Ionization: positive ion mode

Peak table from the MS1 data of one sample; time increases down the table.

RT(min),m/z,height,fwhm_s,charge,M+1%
3.97,795.205,1.4e2,3,-,-
3.97,208.069,1.1e2,5,-,-
3.97,224.067,1.1e2,4,-,-
3.97,432.178,1.0e2,3,-,-
3.97,175.039,5.0e1,2,-,-
3.97,338.004,8.0e1,3,-,-
3.97,369.111,5.6e1,3,-,-
3.97,700.256,4.4e1,3,-,-
3.98,530.205,8.8e1,3,-,-
3.98,341.131,6.7e1,4,-,-
3.98,309.052,4.3e1,3,-,-
3.99,538.179,6.6e1,3,-,-
4.00,1257.310,8.8e1,4,1,64
4.01,387.190,7.3e1,4,-,-
4.01,208.142,4.8e1,3,-,-
4.01,423.997,4.6e1,3,-,-
4.01,149.097,3.6e1,3,-,-
4.02,191.032,7.4e1,3,-,-
4.05,379.085,1.2e2,3,1,34
4.08,757.199,7.6e1,5,1,34
4.11,154.992,3.7e1,9,-,-
4.12,130.967,9.9e1,60,-,-
4.12,182.974,3.4e1,3,-,-
4.14,207.064,8.6e1,4,-,-
4.14,1181.255,6.3e1,4,1,66
4.15,698.611,8.2e1,4,2,113
4.15,1375.286,5.4e1,4,1,58
4.15,339.103,3.4e1,4,-,-
4.18,325.056,8.5e1,2,-,-
4.19,1373.311,5.2e1,5,1,77
4.20,484.177,3.5e1,4,-,-
4.21,164.021,8.6e1,3,-,-
4.21,154.985,4.9e1,10,-,-
4.21,105.036,4.8e1,2,-,-
4.21,484.168,4.1e1,4,-,-
4.25,648.054,1.1e2,3,-,-
4.25,231.044,4.7e1,4,-,-
4.25,487.014,4.7e1,4,-,-
4.25,346.083,4.4e1,3,-,-
4.25,118.064,4.1e1,5,-,-
4.26,340.154,5.4e1,3,-,-
4.27,127.037,3.6e1,3,-,-
4.29,102.013,4.9e1,29,-,-
4.30,450.107,6.0e1,3,-,-
4.32,625.157,9.8e1,3,-,-
4.35,772.231,4.4e1,4,-,-
4.36,741.189,5.0e1,4,1,48
4.36,576.154,4.5e1,3,-,-
4.36,154.990,3.8e1,3,-,-
4.36,186.957,7.7e1,27,-,-
4.37,102.016,5.3e1,2,-,-
4.37,315.129,3.8e1,4,-,-
4.38,520.317,4.2e1,3,-,-
4.40,443.287,7.3e1,4,1,36
4.41,111.982,3.4e1,10,-,-
4.41,512.191,6.7e1,7,-,-
4.43,535.980,9.6e1,3,-,-
4.44,118.032,1.1e2,4,-,-
4.44,455.026,1.0e2,3,-,-
4.44,402.112,9.9e1,3,-,-
4.45,240.067,1.1e2,4,1,21
4.45,130.065,7.3e1,3,-,-
4.45,421.007,5.8e1,3,-,-
4.45,205.043,4.3e1,4,-,-
4.45,514.201,3.6e1,4,-,-
4.46,799.313,8.2e1,3,-,-
4.46,452.017,4.5e1,5,-,-
4.46,206.051,3.7e1,4,-,-
4.48,412.209,3.9e1,4,-,-
4.49,154.986,4.1e1,6,-,-
4.50,102.012,5.1e1,15,-,-
4.51,291.094,4.9e1,3,-,-
4.54,441.109,1.0e2,2,-,-
4.54,165.126,7.9e1,3,-,-
4.54,826.274,7.8e1,3,-,-
4.54,183.136,4.6e1,3,-,-
4.55,411.148,4.3e1,3,-,-
4.58,528.043,1.2e2,4,-,-
4.59,569.071,5.6e1,4,-,-
4.60,632.061,1.1e2,4,1,44
4.60,1064.151,4.4e1,3,-,-
4.60,1181.247,4.3e1,3,-,-
4.60,675.079,3.4e1,4,-,-
4.61,154.991,3.5e1,13,-,-
4.64,503.176,1.2e2,3,1,34
4.64,141.959,9.7e1,90,1,11
4.67,540.222,5.1e1,4,-,-
4.68,335.055,3.4e1,4,-,-
4.69,219.099,9.8e1,4,-,-
4.69,186.957,7.6e1,24,-,-
4.70,128.952,7.4e1,56,-,-
4.71,512.192,5.4e1,5,-,-
4.71,410.021,5.1e1,4,-,-
4.72,397.156,3.9e1,8,-,-
4.72,154.994,3.7e1,3,-,-
4.73,110.018,3.8e1,56,-,-
4.74,237.110,6.2e1,4,-,-
4.74,130.008,6.1e1,58,-,-
4.74,102.014,4.8e1,14,-,-
4.78,464.194,5.2e1,4,-,-
